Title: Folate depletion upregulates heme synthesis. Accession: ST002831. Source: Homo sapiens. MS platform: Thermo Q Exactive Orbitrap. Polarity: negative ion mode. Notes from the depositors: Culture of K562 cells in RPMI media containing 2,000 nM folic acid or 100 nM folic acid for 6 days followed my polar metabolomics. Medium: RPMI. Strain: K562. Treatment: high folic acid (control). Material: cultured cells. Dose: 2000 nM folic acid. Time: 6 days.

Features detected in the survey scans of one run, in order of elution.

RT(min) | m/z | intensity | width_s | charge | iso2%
2.18 | 182.009 | 4.2e5 | 9 | - | -
2.18 | 126.019 | 4.1e5 | 11 | - | -
2.18 | 187.007 | 3.5e5 | 9 | - | -
2.18 | 404.083 | 2.7e5 | 10 | - | -
2.18 | 355.078 | 2.2e5 | 14 | - | -
2.18 | 231.051 | 1.9e5 | 11 | - | -
2.18 | 348.056 | 1.4e5 | 9 | - | -
2.18 | 230.030 | 1.3e5 | 5 | - | -
2.18 | 135.945 | 1.1e5 | 11 | - | -
2.18 | 396.094 | 1.0e5 | 11 | - | -
2.18 | 338.132 | 8.0e4 | 6 | - | -
2.20 | 327.072 | 5.8e5 | 9 | 1 | -
2.20 | 346.041 | 2.2e5 | 7 | - | -
2.20 | 390.067 | 1.7e5 | 10 | - | -
2.20 | 334.078 | 1.1e5 | 9 | - | -
2.21 | 213.004 | 7.9e5 | 11 | - | -
2.21 | 333.091 | 7.9e5 | 6 | - | -
2.21 | 319.067 | 6.0e5 | 7 | 1 | 27
2.21 | 195.989 | 6.0e5 | 9 | - | -
2.21 | 195.030 | 5.0e5 | 11 | - | -
2.21 | 339.072 | 4.6e5 | 8 | 1 | -
2.21 | 237.051 | 3.9e5 | 6 | - | -
2.21 | 254.697 | 3.0e5 | 9 | - | -
2.21 | 141.019 | 2.9e5 | 79 | - | -
2.21 | 360.094 | 2.8e5 | 10 | - | -
2.21 | 240.087 | 2.8e5 | 5 | - | -
2.21 | 342.083 | 2.8e5 | 17 | - | -
2.21 | 183.030 | 2.4e5 | 41 | - | -
2.21 | 285.073 | 2.4e5 | 7 | - | -
2.21 | 284.077 | 2.3e5 | 17 | - | -
2.21 | 302.088 | 2.3e5 | 11 | - | -
2.21 | 325.104 | 2.2e5 | 6 | - | -
2.21 | 113.012 | 2.2e5 | 15 | - | -
2.21 | 95.980 | 2.1e5 | 93 | - | -
2.21 | 365.099 | 1.8e5 | 15 | - | -
2.21 | 181.062 | 1.7e5 | 15 | - | -
2.21 | 503.103 | 1.6e5 | 9 | - | -
2.21 | 372.094 | 1.5e5 | 23 | - | -
2.21 | 253.035 | 1.3e5 | 26 | - | -
2.21 | 348.094 | 1.2e5 | 9 | - | -
2.21 | 359.109 | 1.2e5 | 6 | - | -
2.21 | 401.072 | 1.1e5 | 9 | - | -
2.21 | 357.083 | 1.1e5 | 11 | - | -
2.21 | 263.067 | 1.1e5 | 11 | - | -
2.21 | 365.073 | 1.1e5 | 9 | - | -
2.21 | 173.045 | 1.1e5 | 9 | - | -
2.21 | 87.009 | 1.0e5 | 11 | - | -
2.21 | 265.083 | 9.8e4 | 13 | - | -
2.21 | 270.024 | 9.6e4 | 9 | - | -
2.21 | 305.088 | 9.6e4 | 6 | - | -
2.21 | 313.104 | 9.2e4 | 10 | - | -
2.21 | 236.056 | 8.6e4 | 6 | - | -
2.21 | 246.062 | 8.1e4 | 9 | - | -
2.21 | 297.081 | 7.8e4 | 4 | - | -
2.21 | 449.094 | 7.7e4 | 6 | - | -
2.23 | 344.062 | 7.7e5 | 15 | 1 | -
2.23 | 242.067 | 5.9e5 | 7 | - | -
2.23 | 265.046 | 3.7e5 | 8 | - | -
2.23 | 384.093 | 2.8e5 | 11 | - | -
2.23 | 317.041 | 2.3e5 | 6 | 1 | -
2.23 | 311.088 | 2.1e5 | 10 | - | -
2.23 | 373.089 | 1.9e5 | 8 | - | -
2.23 | 359.062 | 1.6e5 | 25 | - | -
2.23 | 369.094 | 1.6e5 | 16 | - | -
2.23 | 313.067 | 1.4e5 | 9 | - | -
2.23 | 397.089 | 1.2e5 | 26 | - | -
2.25 | 272.077 | 7.3e5 | 12 | - | -
2.25 | 378.044 | 6.9e5 | 6 | 1 | -
2.25 | 300.072 | 6.5e5 | 10 | - | -
2.25 | 340.104 | 6.2e5 | 9 | - | -
2.25 | 192.049 | 6.0e5 | 6 | - | -
2.25 | 224.056 | 5.7e5 | 30 | - | -
2.25 | 407.083 | 5.1e5 | 7 | 1 | -
2.25 | 124.040 | 4.8e5 | 15 | - | -
2.25 | 331.067 | 4.3e5 | 25 | - | -
2.25 | 346.078 | 4.2e5 | 19 | - | -
2.25 | 305.051 | 4.0e5 | 12 | - | -
2.25 | 262.579 | 4.0e5 | 6 | - | -
2.25 | 377.073 | 3.8e5 | 9 | - | -
2.25 | 304.067 | 3.6e5 | 6 | - | -
2.25 | 309.073 | 3.4e5 | 10 | - | -
2.25 | 376.088 | 3.1e5 | 23 | - | -
2.25 | 293.078 | 3.0e5 | 6 | - | -
2.25 | 290.051 | 2.9e5 | 7 | - | -
2.25 | 236.020 | 2.8e5 | 5 | - | -
2.25 | 171.103 | 2.6e5 | 13 | - | -
2.25 | 252.051 | 2.6e5 | 18 | - | -
2.25 | 192.030 | 2.5e5 | 13 | - | -
2.25 | 98.025 | 2.5e5 | 11 | - | -
2.25 | 256.082 | 2.3e5 | 30 | - | -
2.25 | 354.047 | 2.3e5 | 12 | - | -
2.25 | 222.041 | 2.2e5 | 11 | - | -
2.25 | 228.024 | 2.2e5 | 17 | - | -
2.25 | 187.098 | 2.1e5 | 9 | - | -
2.25 | 343.078 | 2.1e5 | 31 | - | -
2.25 | 295.046 | 2.1e5 | 7 | - | -
2.25 | 223.036 | 2.1e5 | 5 | - | -
2.25 | 207.041 | 2.0e5 | 9 | - | -
2.25 | 353.099 | 1.9e5 | 6 | - | -
2.25 | 208.061 | 1.9e5 | 9 | - | -
2.25 | 185.045 | 1.8e5 | 13 | - | -
2.25 | 245.129 | 1.7e5 | 6 | - | -
2.25 | 367.078 | 1.7e5 | 21 | - | -
2.25 | 249.051 | 1.7e5 | 12 | - | -
2.25 | 388.089 | 1.7e5 | 31 | - | -
2.25 | 353.062 | 1.7e5 | 24 | - | -
2.25 | 227.067 | 1.4e5 | 9 | - | -
2.25 | 225.051 | 1.4e5 | 10 | - | -
2.25 | 327.083 | 1.4e5 | 19 | - | -
2.25 | 316.031 | 1.4e5 | 6 | - | -
2.25 | 242.056 | 1.4e5 | 6 | - | -
2.25 | 363.084 | 1.4e5 | 6 | - | -
2.25 | 277.046 | 1.3e5 | 9 | - | -
2.25 | 301.067 | 1.3e5 | 6 | - | -
2.25 | 261.061 | 1.3e5 | 6 | - | -
2.25 | 235.036 | 1.3e5 | 6 | - | -
2.25 | 430.099 | 1.3e5 | 13 | - | -
2.25 | 127.040 | 1.3e5 | 17 | - | -
2.25 | 110.025 | 1.2e5 | 11 | - | -
2.25 | 385.088 | 1.2e5 | 9 | - | -
2.25 | 293.041 | 1.2e5 | 25 | - | -
2.25 | 747.519 | 1.1e5 | 9 | - | -
2.25 | 387.104 | 1.1e5 | 6 | - | -
2.25 | 309.036 | 1.1e5 | 6 | - | -
2.25 | 395.110 | 1.0e5 | 9 | - | -
2.25 | 328.031 | 1.0e5 | 13 | - | -
2.25 | 295.093 | 9.6e4 | 8 | - | -
2.25 | 239.067 | 9.1e4 | 19 | - | -
2.25 | 401.084 | 8.9e4 | 11 | - | -
2.25 | 329.099 | 8.9e4 | 13 | - | -
2.25 | 229.071 | 8.8e4 | 10 | - | -
2.25 | 241.083 | 8.7e4 | 24 | - | -
2.25 | 458.094 | 8.0e4 | 28 | - | -
2.25 | 292.046 | 7.8e4 | 4 | - | -
2.25 | 291.072 | 7.7e4 | 4 | - | -
2.27 | 415.052 | 2.4e5 | 15 | - | -
2.27 | 445.098 | 1.5e5 | 11 | - | -
2.27 | 378.241 | 1.0e5 | 13 | - | -
2.27 | 428.131 | 8.9e4 | 9 | - | -
2.29 | 234.062 | 5.6e5 | 15 | - | -
2.29 | 402.104 | 5.2e5 | 15 | - | -
2.29 | 213.040 | 4.9e5 | 15 | - | -
2.29 | 334.094 | 3.4e5 | 9 | 1 | -
2.29 | 155.035 | 2.9e5 | 11 | - | -
2.29 | 341.099 | 2.4e5 | 21 | - | -
2.29 | 183.041 | 2.0e5 | 13 | - | -
2.29 | 139.040 | 1.9e5 | 11 | - | -
2.29 | 303.054 | 1.7e5 | 15 | - | -
2.29 | 403.099 | 1.4e5 | 9 | - | -
2.29 | 139.004 | 1.3e5 | 11 | - | -
2.29 | 443.094 | 1.2e5 | 13 | - | -
2.29 | 379.078 | 1.1e5 | 9 | - | -
2.29 | 331.078 | 1.0e5 | 10 | - | -
2.29 | 369.066 | 8.5e4 | 6 | - | -
2.29 | 383.109 | 8.4e4 | 19 | - | -
2.29 | 394.018 | 8.1e4 | 6 | - | -
2.29 | 251.019 | 8.0e4 | 6 | - | -
2.29 | 299.052 | 7.9e4 | 6 | - | -
2.29 | 371.073 | 7.8e4 | 4 | - | -
2.32 | 200.962 | 3.8e5 | 15 | - | -
2.32 | 242.031 | 2.8e5 | 17 | - | -
2.32 | 373.078 | 1.5e5 | 18 | - | -
2.32 | 413.084 | 1.4e5 | 14 | - | -
2.32 | 242.103 | 1.1e5 | 14 | - | -
2.32 | 224.020 | 8.3e4 | 4 | - | -
2.32 | 201.076 | 8.2e4 | 11 | - | -
2.32 | 264.996 | 8.0e4 | 13 | - | -
2.34 | 629.063 | 8.4e4 | 9 | - | -
2.36 | 108.009 | 5.1e5 | 17 | - | -
2.36 | 232.046 | 4.4e5 | 25 | - | -
2.36 | 125.024 | 2.0e5 | 19 | - | -
2.36 | 213.060 | 1.9e5 | 21 | - | -
2.36 | 84.009 | 1.6e5 | 13 | - | -
2.36 | 124.988 | 1.3e5 | 17 | - | -
2.36 | 125.996 | 1.3e5 | 17 | - | -
2.36 | 325.031 | 1.2e5 | 12 | - | -
2.36 | 403.108 | 1.1e5 | 6 | - | -
2.39 | 121.041 | 6.8e5 | 15 | - | -
2.39 | 201.028 | 6.1e5 | 15 | - | -
2.39 | 201.116 | 3.8e5 | 13 | - | -
2.39 | 194.009 | 3.6e5 | 17 | - | -
2.39 | 143.035 | 3.5e5 | 32 | - | -
2.39 | 122.025 | 3.4e5 | 19 | - | -
2.39 | 201.025 | 3.3e5 | 11 | - | -
2.39 | 150.020 | 3.2e5 | 15 | - | -
2.39 | 201.023 | 2.6e5 | 9 | - | -
2.39 | 170.017 | 2.6e5 | 17 | - | -
2.39 | 213.051 | 2.2e5 | 24 | - | -
2.39 | 142.027 | 1.6e5 | 11 | - | -
2.39 | 149.036 | 1.3e5 | 13 | - | -
2.43 | 217.035 | 2.9e5 | 19 | - | -
2.43 | 201.056 | 1.9e5 | 9 | - | -
2.43 | 142.014 | 1.6e5 | 26 | - | -
2.43 | 315.083 | 1.4e5 | 19 | - | -
2.43 | 744.556 | 1.3e5 | 15 | - | -
2.43 | 337.067 | 1.2e5 | 6 | - | -
2.43 | 155.046 | 1.0e5 | 17 | - | -
2.43 | 417.115 | 8.6e4 | 21 | - | -
2.47 | 172.991 | 6.6e5 | 9 | - | -
2.47 | 197.057 | 3.4e5 | 24 | - | -
